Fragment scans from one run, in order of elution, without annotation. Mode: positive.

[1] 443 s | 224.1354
dominant (above 50% of base peak)	93.0729 113.9673 224.1352
major (15-50%)	79.0567 121.0687 141.9631 159.9742 165.0599
minor (4-15%)	56.9443 58.0672 60.0830 72.9394 91.0571 95.0522 97.9719 119.0527 131.9786 155.9798 200.9785
trace (below 4%)	74.9552 90.9507 102.9513 105.0478 114.9520 130.9706 132.9630 156.9874 177.9622

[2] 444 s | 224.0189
dominant (above 50% of base peak)	93.0728 113.9673 141.9630 159.9742 165.0599
major (15-50%)	56.9442 58.0672 72.9394 79.0567 91.0572 97.9719 121.0686 131.9784
minor (4-15%)	60.0829 73.0669 90.9504 95.0518 105.0481 114.9518 119.0529 155.9799 177.9619 200.9792
trace (below 4%)	77.0410 96.9407 102.9513 137.9686 156.9882

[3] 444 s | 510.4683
dominant (above 50% of base peak)	149.1008 189.1333
major (15-50%)	411.3734
minor (4-15%)	81.0724 95.0888 175.1173 203.1497 429.3853 443.9063
trace (below 4%)	60.0201 165.0967

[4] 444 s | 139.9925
dominant (above 50% of base peak)	116.9756
major (15-50%)	57.9369 58.0671
minor (4-15%)	70.0674 83.0629 139.9927
trace (below 4%)	70.9246

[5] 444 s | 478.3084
dominant (above 50% of base peak)	337.2840
major (15-50%)	62.0622 67.0564 69.0722 81.0725 93.0729 95.0886
minor (4-15%)	55.0562 57.0357 79.0566 83.0882 86.0990 97.0679 98.9873 107.0892 109.1045 119.0893 121.1052 123.1212 125.0040 133.1058 135.1210 155.0153 165.0961 306.2846 337.2431 435.2037 460.2940

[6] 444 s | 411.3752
dominant (above 50% of base peak)	149.1009 189.1335
major (15-50%)	174.1090 175.1171 411.3741
minor (4-15%)	55.0563 61.0434 69.0720 81.0724 83.0880 203.1493 310.0638 333.3874

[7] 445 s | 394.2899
dominant (above 50% of base peak)	81.0724 95.0885
major (15-50%)	67.0565 69.0721 93.0729 107.0890 109.1047 121.1050 122.0310 123.1208 135.1213 149.1372
minor (4-15%)	55.0562 76.0241 79.0566 83.0883 91.0570 105.0041 105.0732 119.0892 133.1053 137.1364 147.1216 161.1374 163.1531 177.1694 191.1857 217.2023

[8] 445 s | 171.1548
dominant (above 50% of base peak)	72.0467 89.0737 171.1546
major (15-50%)	55.0562 83.0882

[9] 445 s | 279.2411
dominant (above 50% of base peak)	67.0564 81.0724 95.0885 149.0280 201.0528 219.0639
major (15-50%)	109.1047 123.1206 279.2407
minor (4-15%)	55.0563 57.0720 69.0720 79.0566 83.0881 91.0572 92.0524 93.0728 107.0888 108.0477 121.1051 124.0909 131.0905 133.1054 137.1365 145.1062 173.0572 173.1377 204.0505

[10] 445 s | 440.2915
dominant (above 50% of base peak)	299.2676
major (15-50%)	57.0719 62.0622 71.0878
minor (4-15%)	55.0563 69.0723 81.0724 85.1040 95.0885 109.1046 268.2734 340.7560 379.2386

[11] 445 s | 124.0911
dominant (above 50% of base peak)	124.0910
major (15-50%)	83.0629
minor (4-15%)	107.0635 112.0428
trace (below 4%)	54.0357 106.8870

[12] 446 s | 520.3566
dominant (above 50% of base peak)	86.0991 104.1103 184.0791
major (15-50%)	60.0829 125.0038 520.3560
minor (4-15%)	71.0752 502.3471
trace (below 4%)	67.0564 95.0885

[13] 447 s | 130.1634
dominant (above 50% of base peak)	130.1632
major (15-50%)	87.0068 88.1148
minor (4-15%)	57.0719 74.0259 74.0987 78.0012 113.9672
trace (below 4%)	84.0834 86.0086 96.0126

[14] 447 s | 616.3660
dominant (above 50% of base peak)	286.0775
major (15-50%)	62.0622 86.0628 98.9873 109.0321
minor (4-15%)	58.0672 81.0359 95.0883 124.1375 142.0311 171.0108 207.0119 243.0340 268.0655 282.2896 286.0478 313.2811 381.4566 448.6739 588.8779

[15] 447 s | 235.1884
dominant (above 50% of base peak)	86.0991
major (15-50%)	57.0719
minor (4-15%)	179.1121

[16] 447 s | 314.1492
dominant (above 50% of base peak)	268.1049
minor (4-15%)	184.1179 212.1135 286.1165

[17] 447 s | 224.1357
dominant (above 50% of base peak)	93.0728 113.9674 224.1351
major (15-50%)	79.0567 91.0571 97.9719 121.0687 141.9630 159.9742 165.0598
minor (4-15%)	56.9443 58.0672 60.0828 72.9393 95.0520 119.0527 131.9785 155.9797 200.9784
trace (below 4%)	74.9552 90.9505 96.9409 105.0479 114.9515 118.9464 156.9875 177.9622 182.9904

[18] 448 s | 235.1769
dominant (above 50% of base peak)	86.0991
major (15-50%)	57.0719 235.1775
minor (4-15%)	58.0671 179.1119

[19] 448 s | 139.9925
dominant (above 50% of base peak)	58.0673 98.0744 116.9757
major (15-50%)	57.9368 83.0629 99.0583 122.0751
minor (4-15%)	55.0311 58.0309 70.0673 72.0831 104.9493 123.0953 125.9598

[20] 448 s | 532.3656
dominant (above 50% of base peak)	67.0564 81.0724 95.0886 261.2293 353.2793
major (15-50%)	79.0567 91.0572 93.0729 107.0889 109.1047 121.1052 131.0897 135.1210 145.1059 149.1373 163.1528 173.1379 243.2185 335.2681
minor (4-15%)	55.0562 105.0731 117.0735 119.0892 123.1205 133.1053 147.1213 159.1217 161.1372

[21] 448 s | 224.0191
dominant (above 50% of base peak)	93.0728 113.9673
major (15-50%)	56.9443 58.0672 72.9394 79.0567 91.0571 97.9718 121.0686 131.9784 141.9630 159.9743 165.0598
minor (4-15%)	60.0829 90.9507 95.0522 103.0575 118.9466 119.0531 155.9800 156.9877 177.9620 200.9785
trace (below 4%)	74.9553 84.9399 114.9519

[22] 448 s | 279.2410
dominant (above 50% of base peak)	67.0564 81.0724 95.0885 149.0281 219.0639
major (15-50%)	109.1048 123.1207 137.1369 201.0528 279.2403
minor (4-15%)	55.0561 57.0719 69.0720 79.0567 91.0571 92.0523 93.0727 107.0889 108.0477 121.1049 124.0908 135.1213 149.1375 159.1216 173.0569 173.1380 195.1444 204.0496

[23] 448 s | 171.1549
dominant (above 50% of base peak)	72.0467 89.0737 171.1546
major (15-50%)	55.0563 83.0881

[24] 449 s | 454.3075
dominant (above 50% of base peak)	313.2833
major (15-50%)	57.0719 71.0878 95.0887
minor (4-15%)	55.0562 57.0355 69.0723 81.0725 83.0882 85.1039 97.1041 109.1046 282.2862
trace (below 4%)	67.0565 74.0533 129.1620 182.8477 229.7446

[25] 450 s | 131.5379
dominant (above 50% of base peak)	86.0991 88.0070
major (15-50%)	97.0127 115.9677
minor (4-15%)	69.0722 79.0014 87.0069 116.9757

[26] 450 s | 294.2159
dominant (above 50% of base peak)	221.1242
major (15-50%)	57.0719 161.1014 165.0601 203.1133
minor (4-15%)	67.0565 175.1177 179.1123 277.1882
trace (below 4%)	55.0199

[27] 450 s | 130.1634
dominant (above 50% of base peak)	87.0068 130.1632
major (15-50%)	78.0012 88.1148
minor (4-15%)	57.0719 74.0987 113.9673
trace (below 4%)	74.0261 84.0835 86.0091 96.0123

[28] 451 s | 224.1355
dominant (above 50% of base peak)	93.0729 113.9673 159.9743 224.1352
major (15-50%)	56.9443 72.9394 79.0567 91.0572 97.9719 121.0687 141.9631 165.0599
minor (4-15%)	58.0672 60.0830 73.0670 90.9505 95.0522 119.0529 131.9783 155.9797 177.9617 182.9910 200.9787
trace (below 4%)	53.0406 103.0575 156.9875

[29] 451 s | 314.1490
dominant (above 50% of base peak)	268.1051
minor (4-15%)	184.1186 212.1138 286.1165
trace (below 4%)	58.0673

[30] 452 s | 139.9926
dominant (above 50% of base peak)	116.9756
major (15-50%)	57.9369 58.0672 83.0630
minor (4-15%)	69.0721 70.0675 72.0826 111.8532

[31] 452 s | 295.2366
dominant (above 50% of base peak)	67.0564 81.0725 93.0728 95.0886 179.1488 277.2246
major (15-50%)	55.0563 69.0721 71.0879 79.0567 83.0882 91.0570 99.0835 105.0733 107.0890 109.1047 119.0897 121.1050 135.1210 222.1271
minor (4-15%)	57.0356 57.0719 83.0517 133.1055 149.1373 151.1167 221.1247 259.2138

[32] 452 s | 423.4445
dominant (above 50% of base peak)	84.0834 423.4434
major (15-50%)	58.0672 81.0725 123.1208
minor (4-15%)	57.0718 95.0884 252.2761 270.2872 284.3039 350.3510

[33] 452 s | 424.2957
dominant (above 50% of base peak)	58.0672 84.0834
major (15-50%)	81.0724 123.1208 252.2764 270.2882 406.2831 424.2939
minor (4-15%)	55.0562 57.0719 70.0677 85.0868 95.0885 98.9871 109.1051 124.1239 155.0154 350.3507 401.2372
trace (below 4%)	56.0516 67.0563 69.0721 83.0883 121.1060 292.3052 383.9405

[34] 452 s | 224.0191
dominant (above 50% of base peak)	93.0729 113.9674 165.0599
major (15-50%)	56.9443 58.0672 72.9394 79.0568 91.0570 97.9718 121.0686 131.9785 141.9630 155.9795 159.9742 200.9789
minor (4-15%)	60.0829 90.9504 95.0522 102.9516 119.0529 156.9871 177.9619 182.9913
trace (below 4%)	74.9550 105.0480 114.9517

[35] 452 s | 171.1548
dominant (above 50% of base peak)	72.0467 89.0737 171.1545
major (15-50%)	55.0562 83.0880

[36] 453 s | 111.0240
dominant (above 50% of base peak)	88.0070
major (15-50%)	70.0674 97.0126
minor (4-15%)	79.0014 87.0070 93.0477
trace (below 4%)	69.0469 83.0630 102.0643

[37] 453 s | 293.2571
dominant (above 50% of base peak)	67.0565 81.0725 95.0886
major (15-50%)	79.0566 93.0728 107.0888 109.1045 123.1207 293.2556
minor (4-15%)	55.0562 69.0721 78.0855 83.0882 85.0674 91.0570 95.0520 96.9689 104.0946 105.0735 117.0739 121.1050 131.0895 135.1208 137.1371 145.1062 149.0280 151.1170 163.1171

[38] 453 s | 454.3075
dominant (above 50% of base peak)	313.2834
major (15-50%)	57.0719 71.0878
minor (4-15%)	57.0355 67.0564 69.0721 81.0724 83.0881 85.1038 95.0885 109.1047
trace (below 4%)	55.0562

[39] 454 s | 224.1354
dominant (above 50% of base peak)	93.0728 113.9673 159.9742 224.1351
major (15-50%)	56.9443 79.0568 91.0571 97.9719 121.0687 141.9630 165.0598
minor (4-15%)	58.0672 60.0830 72.9394 90.9505 95.0521 119.0530 131.9783 155.9797 156.9880 177.9620 182.9914 200.9783
trace (below 4%)	74.9550 77.0408 102.9512 103.0571 114.9518

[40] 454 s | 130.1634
dominant (above 50% of base peak)	87.0068 130.1632
major (15-50%)	88.1149
minor (4-15%)	57.0718 74.0988 78.0012 96.0123 113.9672
trace (below 4%)	74.0261

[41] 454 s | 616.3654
dominant (above 50% of base peak)	286.0775
major (15-50%)	62.0622 86.0626 98.9872 109.0321 207.0124
minor (4-15%)	58.0673 81.0360 142.0317 152.0756 184.0429 225.0235 243.0340 268.0668 295.7271 521.7045 537.2988 554.4227 556.8445 616.3719
trace (below 4%)	87.1092 144.1132 313.2816

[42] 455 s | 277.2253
dominant (above 50% of base peak)	67.0564 71.0878 79.0568 81.0724 93.0729 107.0889 135.1214 179.1486 277.2249
major (15-50%)	55.0563 69.0721 91.0571 95.0886 99.0834 105.0733 109.1048 121.1053 133.1054
minor (4-15%)	57.0718 81.0362 83.0517 83.0881 105.0485 119.0891 147.1211 149.1370 151.1165 161.1386

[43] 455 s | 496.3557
dominant (above 50% of base peak)	184.0792
major (15-50%)	86.0991 125.0039
minor (4-15%)	60.0829 496.3552
trace (below 4%)	104.1103

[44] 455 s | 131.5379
dominant (above 50% of base peak)	86.0991 88.0070 97.0126
major (15-50%)	115.9677
minor (4-15%)	79.0013 116.9754
trace (below 4%)	69.0723 89.1182

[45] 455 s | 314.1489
dominant (above 50% of base peak)	268.1052
minor (4-15%)	184.1170 212.1133 286.1163

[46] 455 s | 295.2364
dominant (above 50% of base peak)	71.0878 93.0728 99.0836 179.1488 277.2250
major (15-50%)	55.0562 67.0564 69.0721 79.0567 81.0724 83.0516 91.0570 95.0886 97.0678 105.0735 107.0888 109.1045 121.1051 135.1210 151.1164 161.1372 167.1122
minor (4-15%)	83.0882 95.0522 119.0891 149.1368 163.1172 295.2361

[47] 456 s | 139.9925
dominant (above 50% of base peak)	116.9756
major (15-50%)	57.9369 58.0672
minor (4-15%)	55.0313 69.0722 70.0674 83.0629
trace (below 4%)	54.9489

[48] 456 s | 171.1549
dominant (above 50% of base peak)	72.0467 89.0737 171.1546
major (15-50%)	55.0563 83.0881

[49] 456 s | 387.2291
dominant (above 50% of base peak)	197.0872
major (15-50%)	93.0728 95.0884 105.0732
minor (4-15%)	79.0567 81.0726 81.9060 91.0571 99.0995 107.0887 109.0679 119.0890 128.1677 135.0845 145.1057 151.0803 154.0669 181.0919 182.0633 205.0932 235.1046 237.1197 303.1695

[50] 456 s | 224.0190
dominant (above 50% of base peak)	93.0728 113.9673 159.9743
major (15-50%)	56.9443 72.9394 79.0567 91.0571 97.9719 121.0687 131.9785 141.9632 165.0599
minor (4-15%)	58.0672 60.0829 73.0672 74.9550 95.0519 105.0484 119.0529 155.9798 177.9621 182.9909 200.9784
trace (below 4%)	90.9506 96.9404 103.0573 114.9518 159.9524

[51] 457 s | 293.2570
dominant (above 50% of base peak)	67.0564 81.0724 95.0886
major (15-50%)	93.0728 109.1045 123.1205 293.2557
minor (4-15%)	55.0562 60.9457 69.0721 79.0568 97.0675 97.1041 105.0330 107.0889 117.0733 121.1049 135.1210 137.1368 243.2194 261.2302

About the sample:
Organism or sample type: Mus musculus
Instrument: Q Exactive
Study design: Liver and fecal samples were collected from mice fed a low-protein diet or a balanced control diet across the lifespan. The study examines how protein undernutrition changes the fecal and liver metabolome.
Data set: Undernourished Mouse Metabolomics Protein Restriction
